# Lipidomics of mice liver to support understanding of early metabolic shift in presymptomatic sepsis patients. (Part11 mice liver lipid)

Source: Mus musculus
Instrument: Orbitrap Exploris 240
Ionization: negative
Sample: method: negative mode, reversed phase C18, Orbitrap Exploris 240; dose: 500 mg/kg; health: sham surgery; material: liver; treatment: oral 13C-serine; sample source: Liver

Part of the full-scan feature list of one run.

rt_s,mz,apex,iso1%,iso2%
793,706.531,3.0e5,-,-
793,653.492,2.9e5,43,38
793,372.901,2.7e5,-,-
793,697.498,1.9e5,-,-
793,1086.220,1.9e5,-,-
793,653.547,1.1e5,-,-
793,362.940,1.0e5,-,-
793,356.923,8.8e4,-,-
793,1353.008,8.3e4,-,-
794,893.156,1.8e5,-,-
794,1207.716,1.6e5,64,-
794,780.354,2.9e5,-,-
794,778.356,2.6e5,44,-
794,823.496,1.2e5,-,-
794,774.518,1.2e5,-,-
794,494.106,1.1e5,-,-
794,724.517,1.1e5,62,-
794,449.312,1.1e5,-,-
795,1011.200,3.4e5,90,74
795,788.385,1.8e5,47,59
795,212.911,1.2e5,-,-
795,512.166,7.4e4,-,-
795,228.960,7.2e4,-,-
795,257.819,6.3e4,-,-
795,911.647,1.6e5,49,-
796,820.585,2.0e5,52,25
796,930.545,1.2e5,41,-
796,924.528,7.4e4,-,-
796,1163.215,6.8e4,50,-
797,862.558,2.6e5,56,16
797,543.224,7.9e4,-,-
797,215.868,7.5e4,-,-
797,254.957,6.3e4,-,-
797,979.634,6.0e4,-,-
797,992.515,6.0e4,-,-
797,1060.501,5.7e4,-,-
797,1003.170,2.0e5,68,57
797,1002.172,1.5e5,-,-
797,885.631,1.2e5,58,-
797,261.892,8.2e4,-,-
797,1031.187,6.3e4,-,-
798,970.190,1.2e5,-,-
798,271.007,1.1e5,-,-
798,204.974,9.9e4,-,-
798,852.657,7.9e4,38,-
798,561.229,6.6e4,-,-
799,207.837,8.3e4,-,-
800,678.558,9.3e4,-,-
800,616.224,6.8e4,-,-
801,688.588,1.6e5,-,-
801,705.578,6.8e4,-,-
801,892.643,5.9e4,75,-
801,1482.904,5.7e4,56,-
802,609.557,2.1e5,38,-
802,599.528,1.4e5,36,39
802,626.547,1.2e5,-,-
802,677.545,9.6e4,-,-
802,204.940,6.2e4,-,-
803,846.623,2.0e5,56,-
803,1088.155,1.8e5,79,74
803,565.281,1.5e5,-,-
803,1290.171,7.2e4,115,71
803,772.576,6.4e4,-,-
803,1174.195,6.3e4,-,-
803,622.535,6.2e4,-,-
803,1219.803,5.7e4,-,-
803,1229.206,1.6e5,91,-
803,935.113,7.9e4,-,-
803,936.111,7.8e4,72,-
803,1120.207,6.5e4,-,-
804,1139.154,3.4e5,98,101
804,1176.182,1.9e5,-,-
804,1063.137,1.8e5,71,52
804,300.902,1.6e5,-,-
804,1061.138,1.4e5,100,-
804,844.662,1.1e5,-,-
804,938.550,1.0e5,-,-
804,846.563,9.5e4,-,-
804,828.590,9.1e4,-,-
804,205.840,7.6e4,-,-
804,1233.194,7.3e4,-,-
805,1086.136,1.7e5,64,-
805,1084.141,1.3e5,104,-
805,870.562,9.9e4,61,-
805,504.864,9.7e4,-,-
805,1179.190,7.7e4,90,65
805,243.947,6.1e4,-,-
805,951.233,2.8e5,93,-
805,954.232,1.2e5,62,-
805,1021.221,1.0e5,-,-
805,1019.220,9.0e4,-,-
806,313.054,6.2e4,-,-
807,452.922,8.2e4,-,-
807,1016.198,7.7e4,-,-
808,692.339,2.2e5,30,-
808,229.920,6.8e4,-,-
808,624.557,2.4e5,48,-
808,362.940,1.1e5,-,-
808,641.547,9.0e4,56,-
808,650.572,7.1e4,-,-
808,560.885,6.4e4,-,-
808,367.906,6.3e4,-,-
808,598.854,6.2e4,-,-
809,1024.178,3.4e5,-,-
809,306.919,1.5e5,-,-
809,893.156,1.3e5,-,-
809,614.528,1.2e5,47,-
809,1155.188,1.1e5,-,-
809,971.190,1.1e5,-,-
809,1102.086,8.9e4,-,-
809,1127.177,8.2e4,-,-
809,1037.195,8.1e4,-,-
809,702.810,7.2e4,-,-
809,1126.179,7.2e4,-,-
809,374.906,6.6e4,-,-
809,265.951,6.5e4,-,-
809,818.627,6.1e4,-,-
810,368.889,1.8e5,-,-
810,803.105,1.7e5,72,-
810,327.921,1.2e5,-,-
810,384.935,1.2e5,-,-
810,692.542,7.3e4,-,-
810,1100.090,7.1e4,84,-
810,588.825,5.9e4,-,-
810,442.893,5.7e4,-,-
810,728.559,1.3e5,56,-
810,868.642,1.2e5,58,-
810,395.908,8.5e4,-,-
811,712.838,8.1e4,-,-
811,302.899,6.3e4,-,-
812,815.178,1.8e5,71,-
812,964.210,1.4e5,-,-
812,905.228,1.3e5,-,-
812,906.229,1.3e5,82,61
812,743.139,1.2e5,61,-
812,640.838,6.6e4,-,-
812,818.177,6.1e4,-,-
812,780.825,5.8e4,-,-
812,510.881,5.7e4,-,-
812,582.880,1.2e5,-,-
812,572.852,8.3e4,-,-
812,757.543,7.2e4,-,-
812,718.855,6.1e4,-,-
813,814.639,8.2e4,-,-
813,650.867,7.8e4,-,-
813,370.886,7.1e4,-,-
813,1087.128,6.5e4,-,-
814,895.154,1.2e5,-,-
814,803.106,2.6e5,80,-
814,893.156,1.9e5,-,-
814,608.331,1.9e5,-,-
814,1154.188,1.3e5,-,-
814,1129.178,8.0e4,-,-
815,341.049,3.3e5,-,-
815,943.649,1.6e5,-,-
815,1002.598,1.3e5,-,-
816,201.071,3.1e5,-,-
816,1252.149,3.1e5,-,-
816,973.647,2.4e5,50,-
816,1257.146,2.2e5,-,-
816,1009.623,2.2e5,70,-
816,909.637,2.1e5,41,-
816,1300.169,2.1e5,129,83
816,1129.627,2.0e5,61,-
816,676.588,1.9e5,-,-
816,1051.607,1.5e5,78,58
816,1113.579,1.3e5,-,-
816,874.665,3.1e5,75,-
816,983.619,2.8e5,82,78
816,203.074,2.8e5,-,-
816,1287.275,2.1e5,97,-
816,1191.594,2.0e5,-,-
816,1187.750,1.8e5,66,-
816,1078.620,1.7e5,-,-
816,971.655,1.7e5,-,-
816,1286.281,1.5e5,-,-
816,1045.590,1.3e5,99,-
816,977.603,1.0e5,-,-
817,961.617,3.4e5,42,-
817,1294.236,3.4e5,81,63
817,941.635,1.8e5,-,-
817,1186.268,1.5e5,-,-
817,227.493,1.5e5,-,-
818,1177.180,2.6e5,71,-
818,1176.186,2.1e5,-,-
818,1086.126,1.9e5,-,-
818,1097.593,1.8e5,-,-
818,1188.267,1.4e5,97,-
818,943.203,1.3e5,-,-
818,889.617,2.7e5,-,-
818,1029.606,2.2e5,51,-
818,1020.222,1.6e5,-,-
818,1165.580,1.1e5,-,-
818,1233.198,8.9e4,67,-
818,1019.580,7.8e4,-,-
819,657.512,3.3e5,-,-
819,860.637,2.3e5,-,-
819,1229.204,1.7e5,96,99
819,1175.183,1.5e5,-,-
819,1035.621,1.5e5,98,-
819,1151.188,1.3e5,96,96
819,957.604,1.1e5,-,-
819,738.370,8.9e4,-,-
819,326.188,7.8e4,-,-
820,725.499,1.9e5,-,-
820,608.331,1.3e5,-,-
820,271.007,1.1e5,-,-
820,228.960,7.1e4,-,-
820,306.937,6.3e4,-,-
821,1161.232,8.4e4,72,-
821,221.843,7.6e4,-,-
822,754.357,1.5e5,44,81
822,755.489,3.2e5,48,16
822,750.518,1.0e5,-,-
822,673.499,9.7e4,62,50
822,799.497,9.4e4,42,-
822,780.591,9.4e4,51,-
822,1277.101,7.6e4,105,-
823,682.532,1.4e5,-,-
823,764.385,1.1e5,46,55
823,700.517,8.0e4,-,-
823,733.543,1.9e5,42,-
823,801.532,9.0e4,-,-
823,805.509,8.9e4,39,-
823,321.904,5.8e4,-,-
824,1065.222,8.1e4,98,100
824,638.833,6.5e4,-,-
824,706.821,6.4e4,-,-
824,265.148,5.7e4,-,-
825,776.534,6.9e4,-,-
825,968.225,1.8e5,85,64
825,708.546,1.7e5,-,-
825,644.851,1.2e5,-,-
825,964.210,7.6e4,-,-
825,570.846,6.1e4,-,-
826,943.203,3.1e5,59,43
826,639.128,3.0e5,53,41
826,777.531,3.0e5,51,14
826,743.139,2.9e5,67,59
826,941.205,2.8e5,-,-
826,942.205,2.7e5,-,-
826,1026.161,2.5e5,-,-
826,1217.134,2.0e5,111,-
826,780.372,1.4e5,53,103
826,699.515,1.2e5,-,-
826,790.401,1.1e5,72,67
826,825.512,9.9e4,46,-
826,1029.158,9.5e4,-,-
826,726.534,9.5e4,-,-
826,655.508,9.3e4,-,-
826,831.487,8.1e4,40,-
826,634.822,6.9e4,-,-
826,715.572,6.6e4,-,-
826,1151.190,6.0e4,-,-
826,592.838,6.0e4,-,-
827,784.368,7.1e4,49,-
827,949.163,6.1e4,80,83
827,1156.193,5.9e4,-,-
828,263.889,5.8e4,-,-
829,732.576,3.1e5,51,15
829,706.560,3.0e5,48,-
829,772.586,2.4e5,48,-
829,651.550,2.1e5,45,-
829,677.567,1.8e5,52,17
829,205.840,7.3e4,-,-
829,683.585,6.6e4,-,-
829,798.602,5.7e4,-,-
830,922.659,2.2e5,63,25
830,871.659,1.1e5,54,-
830,752.550,7.8e4,75,-
830,990.648,6.8e4,-,-
831,1237.145,1.7e5,61,48
831,1057.245,1.5e5,-,-
831,1235.146,1.1e5,121,-
831,875.144,1.0e5,-,-
831,876.145,9.6e4,-,-
831,708.539,6.4e4,-,-
831,1059.241,6.3e4,-,-
831,818.627,2.9e5,55,49
831,896.643,2.2e5,53,21
831,735.558,1.9e5,55,-
831,527.447,1.8e5,41,-
831,860.689,6.9e4,46,-
831,964.631,6.0e4,69,-
832,803.546,1.5e5,-,-
832,807.520,1.0e5,54,-
832,833.673,7.4e4,-,-
832,502.137,6.5e4,-,-
832,725.531,6.2e4,-,-
833,207.837,5.7e4,-,-
833,804.583,2.6e5,66,32
833,760.561,1.2e5,-,-
833,769.463,7.2e4,-,-
833,779.493,7.0e4,-,-
833,716.600,6.1e4,-,-
834,732.575,2.8e5,53,-
834,677.568,1.9e5,-,-
834,430.860,6.4e4,-,-
834,702.810,6.0e4,-,-
835,316.887,5.7e4,-,-
835,1092.222,2.4e5,106,62
835,1273.304,2.4e5,91,74
835,1361.290,2.0e5,74,73
835,1169.239,1.7e5,116,98
835,203.074,1.5e5,-,-
835,201.071,1.3e5,-,-
835,871.691,1.3e5,-,-
835,240.059,1.3e5,-,-
835,259.934,1.2e5,-,-
835,225.025,1.2e5,-,-
835,1373.185,1.0e5,67,89
835,424.911,9.4e4,-,-
835,877.142,9.2e4,-,-
835,498.847,8.7e4,-,-
835,1385.260,8.4e4,88,-
835,227.494,7.8e4,-,-
835,656.814,6.5e4,-,-
835,352.912,6.1e4,-,-
835,770.797,6.0e4,-,-
836,1055.244,3.5e5,99,88
836,1262.286,3.3e5,62,-
836,297.047,3.1e5,-,-
836,1336.196,3.0e5,92,-
836,1026.162,2.7e5,94,72
836,203.087,2.6e5,-,-
836,1025.160,2.3e5,-,-
836,981.649,2.3e5,51,-
836,1367.255,2.1e5,87,84
836,1260.286,2.0e5,115,-
836,224.028,1.9e5,-,-
836,1091.222,1.5e5,-,-
836,387.097,1.5e5,-,-
836,1153.186,1.4e5,71,65
836,1097.208,1.2e5,65,-
836,1360.299,1.2e5,-,-
836,1049.637,1.2e5,54,-
836,1346.223,1.2e5,-,-
836,1230.207,1.2e5,79,63
836,1348.219,1.1e5,-,-
836,1387.264,1.1e5,-,-
836,241.057,1.0e5,-,-
836,903.634,1.0e5,70,-
836,1388.168,9.4e4,-,-
836,1173.232,9.1e4,-,-
836,1331.249,8.8e4,100,-
836,566.835,8.6e4,-,-
836,1229.203,8.1e4,-,-
836,1359.298,8.0e4,-,-
837,1326.170,2.4e5,-,-
837,300.902,1.6e5,-,-
837,835.647,1.2e5,63,46
837,723.593,1.1e5,53,-
837,567.088,1.0e5,-,-
837,1350.179,9.7e4,115,103
837,975.634,8.1e4,-,-
837,1291.277,7.8e4,118,83
837,971.621,7.2e4,-,-
837,1179.192,6.9e4,-,-
837,1111.606,6.4e4,-,-
837,1039.608,6.3e4,-,-
837,1043.620,9.1e4,50,-
837,862.665,6.9e4,-,-
838,1204.178,9.1e4,89,-
838,1203.178,7.5e4,-,-
838,1151.188,7.4e4,100,-
839,1194.160,1.1e5,93,65
839,1192.165,5.7e4,115,-
840,204.974,6.5e4,-,-
841,1158.169,1.4e5,86,71
841,1157.170,1.0e5,-,-
842,1055.245,3.4e5,101,96
842,1085.129,1.7e5,91,100
842,1169.237,1.7e5,92,91
842,968.194,1.4e5,52,23
842,461.116,1.2e5,35,-
842,1092.222,1.2e5,-,-
842,1094.220,1.1e5,87,-
842,1119.238,7.1e4,69,56
842,1125.207,5.9e4,111,107
842,507.121,5.7e4,-,-
842,1114.228,5.7e4,-,-
843,637.589,1.4e5,43,-
843,627.559,7.4e4,40,-
843,743.139,2.5e5,-,-
843,654.579,6.3e4,39,-
845,720.371,1.4e5,38,-
845,710.630,1.2e5,53,25
845,700.602,6.8e4,69,61
846,691.581,3.5e5,54,15
846,792.582,1.5e5,48,-
846,756.591,6.0e4,-,-
847,746.591,3.4e5,56,11
847,1025.162,2.9e5,92,83
847,1118.211,1.5e5,66,36
847,1153.188,8.9e4,64,-
847,642.560,2.9e5,44,35
847,720.576,1.5e5,48,-
847,665.566,1.2e5,61,-
847,1139.241,1.1e5,92,67
848,842.672,1.9e5,69,25
